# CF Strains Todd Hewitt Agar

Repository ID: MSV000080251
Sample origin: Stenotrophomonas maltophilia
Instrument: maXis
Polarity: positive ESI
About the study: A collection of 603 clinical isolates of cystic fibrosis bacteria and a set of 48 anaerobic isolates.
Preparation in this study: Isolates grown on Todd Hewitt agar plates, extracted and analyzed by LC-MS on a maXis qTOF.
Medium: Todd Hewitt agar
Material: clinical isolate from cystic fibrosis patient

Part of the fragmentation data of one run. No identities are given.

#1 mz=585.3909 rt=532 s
230.921 [150], 278.135 [186], 283.264 [240], 323.169 [139], 335.196 [182], 421.256 [999], 422.259 [313], 423.267 [147], 473.247 [139], 585.395 [313]

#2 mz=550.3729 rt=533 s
258.154 [201], 276.162 [353], 299.058 [174], 336.172 [203], 355.150 [167], 392.238 [262], 418.300 [169], 434.292 [258], 438.253 [214], 550.374 [999]

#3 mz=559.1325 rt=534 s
136.077 [68], 223.062 [74], 299.084 [70], 324.152 [75], 355.066 [76], 356.067 [96], 372.101 [84], 419.329 [69], 477.315 [76], 559.132 [999]

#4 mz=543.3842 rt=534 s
135.001 [122], 142.086 [134], 209.076 [126], 225.071 [128], 283.057 [120], 335.219 [116], 402.167 [126], 540.849 [148], 541.547 [122], 543.386 [999]

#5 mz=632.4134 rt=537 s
181.949 [53], 301.210 [68], 348.144 [63], 460.268 [146], 461.271 [64], 520.290 [126], 521.288 [62], 572.393 [120], 629.422 [93], 632.412 [999]

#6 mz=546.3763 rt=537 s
179.070 [201], 234.146 [104], 276.163 [88], 322.124 [140], 377.191 [90], 378.224 [113], 434.249 [255], 435.248 [137], 543.375 [117], 546.375 [999]

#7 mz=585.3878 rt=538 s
227.106 [221], 227.129 [244], 263.137 [274], 284.271 [262], 293.175 [235], 317.187 [272], 361.221 [228], 421.258 [999], 422.257 [516], 585.386 [634]

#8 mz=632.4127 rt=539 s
216.138 [105], 301.210 [98], 348.141 [95], 460.266 [180], 461.272 [135], 520.287 [304], 572.391 [251], 573.385 [144], 629.410 [118], 632.411 [999]

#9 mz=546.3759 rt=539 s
163.076 [102], 190.129 [106], 225.074 [136], 278.935 [109], 304.156 [159], 434.247 [620], 435.258 [128], 489.302 [110], 543.320 [115], 546.377 [999]

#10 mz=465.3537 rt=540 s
113.063 [116], 119.087 [104], 119.978 [141], 215.173 [137], 232.131 [133], 250.142 [172], 306.202 [116], 353.227 [317], 463.290 [133], 465.355 [999]

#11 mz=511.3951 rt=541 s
123.118 [153], 163.078 [144], 171.035 [141], 185.893 [148], 219.178 [141], 301.210 [144], 401.238 [176], 444.059 [146], 496.389 [141], 511.401 [999]

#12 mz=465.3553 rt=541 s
140.069 [71], 146.188 [78], 163.114 [71], 176.113 [85], 184.892 [79], 191.112 [73], 205.156 [72], 287.274 [79], 454.747 [79], 465.356 [999]

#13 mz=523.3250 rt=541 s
140.073 [258], 153.087 [160], 237.070 [180], 262.104 [183], 264.120 [263], 264.151 [188], 265.126 [155], 411.196 [401], 420.837 [168], 523.329 [999]

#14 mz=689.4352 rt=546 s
221.121 [221], 267.117 [248], 435.284 [298], 570.390 [207], 607.429 [273], 609.427 [234], 629.415 [999], 630.422 [462], 630.971 [203], 689.432 [692]

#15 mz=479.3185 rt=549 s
129.067 [586], 159.081 [519], 178.870 [577], 184.892 [605], 190.939 [586], 222.982 [519], 232.131 [663], 263.994 [557], 404.219 [557], 477.315 [999]

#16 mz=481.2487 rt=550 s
132.109 [150], 172.116 [147], 204.062 [138], 213.146 [157], 241.093 [136], 243.284 [138], 280.132 [150], 285.172 [164], 425.180 [214], 481.249 [999]

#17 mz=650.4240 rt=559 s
325.091 [112], 344.169 [125], 396.295 [152], 456.294 [211], 478.274 [125], 568.421 [419], 569.439 [106], 590.399 [355], 591.404 [329], 650.422 [999]

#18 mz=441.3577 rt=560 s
125.023 [153], 200.128 [146], 284.169 [135], 296.241 [128], 305.923 [126], 328.190 [227], 366.311 [119], 386.433 [155], 439.388 [117], 441.356 [999]

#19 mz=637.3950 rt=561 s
153.089 [215], 165.092 [173], 193.090 [144], 211.097 [999], 212.102 [289], 271.120 [251], 465.245 [150], 525.269 [269], 635.371 [292], 637.391 [745]

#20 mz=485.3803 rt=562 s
145.902 [115], 161.137 [114], 184.888 [170], 186.832 [117], 195.095 [98], 218.131 [92], 315.333 [106], 373.187 [121], 467.106 [94], 485.381 [999]

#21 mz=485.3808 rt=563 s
151.008 [111], 177.189 [127], 197.820 [106], 205.199 [115], 225.075 [115], 242.847 [120], 256.264 [138], 315.168 [106], 376.324 [111], 485.384 [999]

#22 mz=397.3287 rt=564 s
95.089 [101], 109.099 [99], 111.078 [122], 142.003 [130], 213.049 [116], 213.123 [112], 256.073 [136], 296.292 [122], 337.202 [134], 397.330 [999]

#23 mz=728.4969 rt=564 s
117.093 [94], 157.106 [154], 186.125 [407], 200.134 [89], 215.138 [152], 589.449 [95], 591.538 [999], 592.536 [214], 604.310 [89], 728.501 [313]

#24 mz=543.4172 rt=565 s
110.059 [134], 151.118 [124], 156.070 [122], 258.130 [155], 259.137 [178], 267.976 [120], 324.815 [126], 473.340 [122], 482.381 [151], 543.424 [999]

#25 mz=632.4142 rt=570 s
211.099 [145], 234.147 [115], 244.128 [138], 290.136 [135], 308.151 [174], 520.283 [137], 572.392 [225], 573.385 [116], 630.398 [111], 632.415 [999]

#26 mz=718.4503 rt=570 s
186.129 [149], 292.157 [182], 334.165 [174], 389.248 [291], 505.332 [164], 577.524 [246], 578.518 [227], 658.429 [152], 716.432 [393], 718.451 [999]

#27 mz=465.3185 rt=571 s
141.056 [233], 142.183 [168], 214.247 [126], 241.071 [157], 243.206 [168], 293.173 [135], 351.175 [137], 353.191 [386], 406.291 [164], 465.315 [999]

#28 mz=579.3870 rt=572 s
157.122 [119], 220.121 [116], 250.102 [126], 409.198 [117], 447.233 [123], 518.367 [124], 537.314 [155], 576.391 [140], 577.373 [617], 579.387 [999]

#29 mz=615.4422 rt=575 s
144.078 [129], 153.124 [101], 205.008 [95], 215.856 [114], 238.148 [97], 382.224 [106], 574.138 [101], 586.541 [103], 613.325 [138], 615.442 [999]

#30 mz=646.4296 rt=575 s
223.097 [163], 234.156 [202], 262.146 [199], 280.166 [137], 298.165 [119], 586.409 [311], 587.409 [147], 589.368 [135], 644.412 [352], 646.428 [999]

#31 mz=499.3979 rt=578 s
153.126 [152], 155.113 [122], 184.889 [118], 186.914 [120], 205.125 [118], 215.130 [120], 271.194 [144], 437.274 [137], 446.052 [118], 499.396 [999]

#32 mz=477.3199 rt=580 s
153.055 [313], 219.069 [78], 243.196 [103], 247.203 [69], 253.073 [134], 311.292 [93], 365.196 [367], 366.198 [75], 367.204 [102], 477.319 [999]

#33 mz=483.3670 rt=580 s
141.128 [87], 163.081 [103], 175.039 [92], 180.186 [106], 184.895 [110], 274.208 [105], 301.199 [90], 369.308 [92], 481.345 [124], 483.369 [999]

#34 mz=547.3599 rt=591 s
126.070 [145], 157.085 [773], 157.114 [121], 158.921 [121], 202.129 [176], 219.216 [147], 413.267 [999], 414.273 [438], 503.403 [121], 545.374 [121]

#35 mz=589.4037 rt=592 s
93.039 [78], 129.927 [91], 169.129 [78], 190.121 [189], 197.117 [148], 199.130 [999], 200.131 [105], 244.141 [80], 413.262 [179], 415.280 [107]

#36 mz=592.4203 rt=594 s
114.145 [209], 123.041 [286], 190.122 [233], 199.130 [999], 200.133 [267], 286.148 [310], 310.312 [202], 434.290 [213], 490.344 [260], 592.425 [258]

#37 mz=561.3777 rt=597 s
235.154 [130], 237.112 [242], 238.113 [159], 284.813 [164], 404.271 [135], 558.375 [130], 559.376 [367], 559.435 [177], 559.518 [184], 561.380 [999]

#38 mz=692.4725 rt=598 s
190.906 [134], 368.290 [168], 551.509 [140], 580.350 [258], 632.453 [274], 633.461 [207], 689.519 [281], 690.531 [134], 690.659 [138], 692.470 [999]

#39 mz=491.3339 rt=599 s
184.885 [251], 187.104 [193], 267.084 [224], 313.275 [137], 350.989 [144], 379.211 [305], 405.310 [142], 489.301 [175], 489.512 [172], 491.334 [999]

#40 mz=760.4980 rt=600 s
174.106 [164], 195.004 [241], 283.121 [241], 293.173 [293], 339.187 [184], 362.154 [170], 617.549 [295], 757.479 [220], 758.482 [267], 760.497 [999]

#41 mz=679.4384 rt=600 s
239.090 [597], 311.149 [359], 367.213 [275], 381.277 [354], 423.278 [398], 477.320 [537], 577.453 [442], 637.473 [278], 677.424 [622], 679.436 [999]

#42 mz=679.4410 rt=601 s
193.086 [144], 239.090 [193], 423.283 [236], 465.335 [140], 477.323 [307], 577.456 [273], 620.418 [143], 637.482 [168], 677.418 [504], 679.437 [999]

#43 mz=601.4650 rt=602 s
109.097 [77], 157.125 [74], 221.045 [94], 294.358 [86], 304.145 [78], 329.208 [79], 336.228 [81], 361.234 [92], 599.416 [97], 601.467 [999]

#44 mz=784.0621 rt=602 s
115.075 [595], 117.093 [999], 175.134 [897], 175.157 [561], 186.122 [787], 273.187 [794], 302.206 [828], 781.520 [746], 782.554 [712], 784.062 [759]

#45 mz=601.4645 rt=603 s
118.082 [100], 171.116 [112], 176.065 [106], 183.104 [106], 286.812 [100], 307.190 [107], 421.252 [255], 422.257 [142], 522.387 [101], 601.465 [999]

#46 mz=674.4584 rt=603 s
100.073 [150], 114.101 [104], 142.122 [133], 156.138 [152], 237.078 [188], 239.094 [181], 243.892 [103], 293.172 [127], 672.445 [127], 674.460 [999]

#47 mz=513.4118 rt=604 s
129.054 [26], 184.885 [42], 222.759 [29], 253.060 [26], 345.163 [29], 351.962 [28], 413.261 [22], 510.362 [25], 511.375 [26], 513.414 [999]

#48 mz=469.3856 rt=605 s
135.010 [41], 142.140 [47], 154.082 [44], 216.110 [48], 273.290 [39], 339.081 [56], 385.937 [42], 399.194 [49], 425.285 [50], 469.387 [999]

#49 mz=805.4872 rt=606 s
415.176 [737], 416.182 [160], 471.237 [999], 472.240 [450], 527.304 [806], 528.306 [359], 563.229 [241], 581.235 [364], 619.289 [269], 731.412 [164]

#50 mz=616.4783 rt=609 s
199.128 [477], 213.079 [999], 227.088 [325], 324.192 [287], 345.224 [333], 399.263 [308], 499.401 [287], 502.582 [333], 594.406 [278], 616.477 [700]

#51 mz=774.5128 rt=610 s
295.120 [65], 334.165 [72], 352.173 [57], 712.470 [45], 714.496 [133], 715.490 [61], 771.493 [44], 771.988 [49], 772.498 [176], 774.513 [999]

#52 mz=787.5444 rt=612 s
124.096 [135], 185.123 [157], 194.999 [184], 215.136 [128], 346.169 [128], 532.693 [132], 706.544 [166], 727.534 [234], 728.529 [244], 787.541 [999]

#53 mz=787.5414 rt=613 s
132.099 [122], 195.002 [197], 216.918 [216], 435.306 [126], 726.482 [153], 727.527 [345], 728.521 [146], 729.534 [131], 785.534 [197], 787.548 [999]

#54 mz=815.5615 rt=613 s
87.064 [218], 117.091 [609], 175.130 [498], 215.146 [215], 244.171 [581], 245.176 [229], 273.187 [283], 291.209 [253], 393.231 [237], 815.564 [999]

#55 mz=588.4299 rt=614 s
177.088 [562], 193.051 [459], 193.119 [428], 211.061 [999], 309.208 [269], 335.219 [363], 474.292 [225], 475.311 [211], 479.260 [464], 531.361 [411]

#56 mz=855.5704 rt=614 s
200.125 [259], 378.202 [356], 415.222 [412], 416.226 [312], 688.475 [459], 691.456 [284], 692.426 [265], 852.523 [321], 853.576 [272], 855.569 [999]

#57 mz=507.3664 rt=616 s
98.064 [126], 204.994 [121], 331.170 [99], 334.812 [126], 393.233 [113], 395.245 [292], 451.307 [101], 505.337 [281], 505.409 [101], 507.366 [999]

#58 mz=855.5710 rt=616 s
335.238 [158], 415.226 [289], 421.259 [194], 573.396 [225], 688.480 [441], 691.435 [191], 798.526 [169], 851.590 [160], 853.589 [248], 855.571 [999]

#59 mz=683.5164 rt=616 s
244.132 [338], 251.095 [154], 262.145 [157], 306.132 [267], 308.151 [999], 309.160 [388], 519.369 [227], 574.332 [246], 575.336 [220], 628.451 [217]

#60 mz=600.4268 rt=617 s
137.004 [152], 225.078 [246], 284.814 [200], 362.236 [180], 376.172 [214], 421.261 [205], 488.299 [322], 489.305 [163], 490.315 [177], 600.423 [999]

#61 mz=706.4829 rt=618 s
175.005 [170], 268.813 [185], 339.315 [157], 589.357 [192], 590.395 [178], 703.443 [185], 703.510 [224], 704.469 [215], 704.569 [174], 706.482 [999]

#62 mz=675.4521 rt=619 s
99.108 [249], 157.130 [265], 177.112 [198], 229.148 [196], 271.144 [206], 344.778 [246], 605.396 [297], 672.452 [305], 673.523 [472], 675.451 [999]

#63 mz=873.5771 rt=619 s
205.131 [121], 218.918 [121], 527.301 [136], 536.981 [128], 745.540 [147], 813.567 [379], 814.574 [173], 869.584 [168], 870.604 [162], 873.576 [999]

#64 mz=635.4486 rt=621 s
157.087 [125], 169.052 [126], 521.306 [317], 522.312 [242], 523.325 [682], 523.405 [130], 524.329 [239], 632.449 [170], 633.433 [838], 635.450 [999]

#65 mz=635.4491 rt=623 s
157.085 [77], 363.184 [79], 409.179 [105], 419.230 [67], 521.308 [289], 523.323 [244], 524.321 [76], 632.418 [72], 633.435 [415], 635.447 [999]

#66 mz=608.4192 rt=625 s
225.073 [185], 282.278 [443], 299.058 [174], 355.073 [223], 495.291 [470], 547.399 [216], 605.399 [453], 606.412 [281], 606.433 [258], 608.422 [999]

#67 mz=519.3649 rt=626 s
121.100 [91], 167.032 [82], 271.194 [85], 298.338 [85], 310.106 [89], 407.241 [294], 408.245 [85], 516.493 [85], 517.334 [99], 519.366 [999]

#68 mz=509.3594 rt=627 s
116.073 [174], 171.118 [138], 176.071 [136], 217.155 [141], 246.847 [131], 255.142 [157], 295.919 [136], 329.237 [169], 470.390 [138], 509.359 [999]

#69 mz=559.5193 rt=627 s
86.101 [87], 139.107 [63], 181.106 [76], 206.946 [63], 363.161 [84], 419.252 [64], 473.889 [72], 516.332 [75], 557.450 [86], 559.521 [999]

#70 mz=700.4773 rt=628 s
90.975 [233], 274.148 [277], 320.149 [160], 530.218 [169], 640.463 [227], 697.507 [214], 698.448 [241], 698.502 [270], 698.943 [356], 700.475 [999]

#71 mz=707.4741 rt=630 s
233.089 [78], 249.154 [71], 417.901 [66], 465.016 [65], 534.335 [154], 646.466 [297], 704.526 [66], 704.963 [104], 705.444 [171], 707.473 [999]

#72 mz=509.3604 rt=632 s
47.954 [80], 85.069 [87], 107.088 [80], 175.036 [80], 176.072 [100], 254.945 [84], 286.808 [80], 287.007 [80], 397.238 [297], 509.360 [999]

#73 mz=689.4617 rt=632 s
185.130 [123], 269.187 [117], 309.128 [141], 345.233 [112], 496.367 [128], 502.163 [122], 686.455 [166], 686.527 [112], 687.471 [266], 689.458 [999]

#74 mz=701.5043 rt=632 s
119.089 [71], 206.137 [66], 216.920 [82], 281.130 [63], 375.193 [108], 396.205 [67], 459.319 [80], 545.380 [76], 589.389 [200], 701.508 [999]

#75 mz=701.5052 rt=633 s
117.101 [39], 375.189 [48], 376.177 [45], 459.325 [99], 589.380 [103], 591.387 [45], 623.540 [39], 698.970 [48], 699.565 [43], 701.506 [999]

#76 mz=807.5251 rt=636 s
179.102 [138], 293.093 [146], 367.172 [184], 454.276 [138], 607.437 [157], 704.648 [153], 705.542 [272], 804.527 [159], 805.526 [372], 807.523 [999]

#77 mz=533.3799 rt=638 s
158.965 [304], 163.114 [220], 175.034 [301], 229.157 [232], 282.279 [647], 299.309 [292], 378.302 [265], 421.283 [322], 531.386 [466], 533.386 [999]

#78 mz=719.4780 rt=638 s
133.086 [159], 193.084 [169], 210.025 [157], 216.865 [178], 265.077 [280], 550.172 [166], 577.516 [301], 607.346 [263], 716.521 [382], 719.470 [999]

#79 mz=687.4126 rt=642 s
158.025 [109], 194.049 [134], 239.100 [121], 285.107 [168], 346.270 [112], 365.216 [111], 648.980 [111], 683.471 [114], 685.429 [355], 687.416 [999]

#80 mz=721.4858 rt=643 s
267.084 [162], 285.099 [175], 286.092 [97], 553.876 [105], 609.358 [120], 659.447 [105], 661.473 [191], 662.467 [147], 719.470 [519], 721.484 [999]

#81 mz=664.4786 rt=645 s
278.138 [257], 336.215 [155], 492.324 [178], 550.369 [196], 551.377 [176], 552.354 [266], 553.360 [203], 661.462 [245], 662.498 [975], 664.480 [999]

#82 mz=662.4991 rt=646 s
278.138 [132], 374.272 [186], 380.208 [124], 394.220 [132], 493.331 [110], 549.847 [107], 550.367 [201], 552.356 [294], 659.455 [130], 662.498 [999]

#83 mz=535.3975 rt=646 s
213.094 [160], 281.299 [270], 282.280 [999], 283.286 [252], 299.307 [204], 423.279 [160], 469.383 [149], 531.749 [154], 533.379 [187], 535.397 [478]

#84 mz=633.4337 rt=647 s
184.896 [86], 213.087 [89], 310.312 [90], 343.223 [88], 410.184 [85], 521.309 [535], 522.312 [117], 523.347 [80], 631.397 [80], 633.433 [999]

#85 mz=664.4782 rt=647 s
260.126 [108], 278.139 [161], 438.247 [164], 492.334 [178], 550.376 [193], 552.360 [195], 553.360 [111], 554.361 [105], 662.496 [700], 664.482 [999]

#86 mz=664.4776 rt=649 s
260.130 [193], 334.197 [161], 438.244 [158], 510.557 [180], 550.373 [213], 552.351 [190], 553.360 [181], 604.474 [132], 662.492 [999], 664.479 [719]

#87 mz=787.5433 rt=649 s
168.069 [99], 445.350 [101], 592.569 [98], 705.572 [201], 727.514 [214], 728.524 [122], 783.542 [108], 784.503 [115], 785.510 [129], 787.543 [999]

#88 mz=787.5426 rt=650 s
156.095 [103], 277.108 [99], 598.435 [101], 705.549 [145], 707.541 [101], 717.895 [127], 727.525 [242], 728.524 [196], 729.522 [183], 787.544 [999]

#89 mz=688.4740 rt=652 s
109.107 [163], 175.046 [170], 292.207 [161], 352.100 [165], 515.311 [158], 576.352 [260], 685.445 [257], 685.512 [294], 686.461 [294], 688.476 [999]

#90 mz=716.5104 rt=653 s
151.073 [121], 175.033 [137], 216.918 [272], 279.147 [108], 335.220 [353], 391.289 [108], 422.359 [107], 515.377 [191], 604.394 [131], 716.512 [999]

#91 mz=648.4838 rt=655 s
177.090 [365], 190.123 [561], 229.129 [279], 245.118 [435], 286.139 [796], 332.218 [292], 378.231 [999], 406.226 [690], 531.391 [365], 648.484 [489]

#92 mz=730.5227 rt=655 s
237.072 [82], 279.089 [94], 291.141 [79], 297.102 [77], 618.401 [104], 619.407 [99], 673.476 [97], 727.485 [88], 728.510 [159], 730.521 [999]

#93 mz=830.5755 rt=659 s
136.045 [89], 157.100 [84], 295.120 [135], 298.038 [113], 299.080 [84], 682.252 [103], 770.568 [122], 826.612 [107], 828.563 [210], 830.580 [999]

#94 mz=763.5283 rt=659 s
175.136 [193], 218.913 [222], 235.136 [187], 244.167 [219], 504.321 [216], 705.490 [187], 760.541 [245], 761.514 [285], 761.578 [225], 763.524 [999]

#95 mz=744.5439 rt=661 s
87.042 [782], 175.031 [601], 269.105 [747], 396.292 [524], 554.408 [524], 563.367 [776], 641.537 [503], 666.534 [559], 688.510 [950], 744.534 [999]

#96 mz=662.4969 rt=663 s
85.105 [64], 105.002 [62], 336.173 [80], 337.157 [85], 438.250 [78], 510.563 [124], 550.377 [146], 551.376 [77], 660.462 [79], 662.498 [999]

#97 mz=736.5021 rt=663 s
165.164 [208], 193.084 [352], 226.954 [196], 239.091 [803], 240.096 [288], 257.103 [265], 647.410 [203], 733.486 [803], 734.490 [902], 736.502 [999]

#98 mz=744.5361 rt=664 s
243.944 [105], 354.225 [114], 416.318 [105], 435.160 [107], 554.408 [176], 632.410 [146], 688.511 [189], 741.528 [105], 742.522 [293], 744.531 [999]

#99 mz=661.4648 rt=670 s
202.848 [144], 438.264 [175], 465.128 [135], 477.319 [286], 489.346 [129], 490.314 [135], 549.320 [149], 550.364 [197], 658.490 [159], 661.465 [999]

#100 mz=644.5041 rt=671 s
167.072 [169], 193.050 [270], 195.062 [225], 211.060 [236], 213.076 [999], 231.086 [213], 391.281 [481], 423.206 [329], 535.323 [489], 536.324 [189]
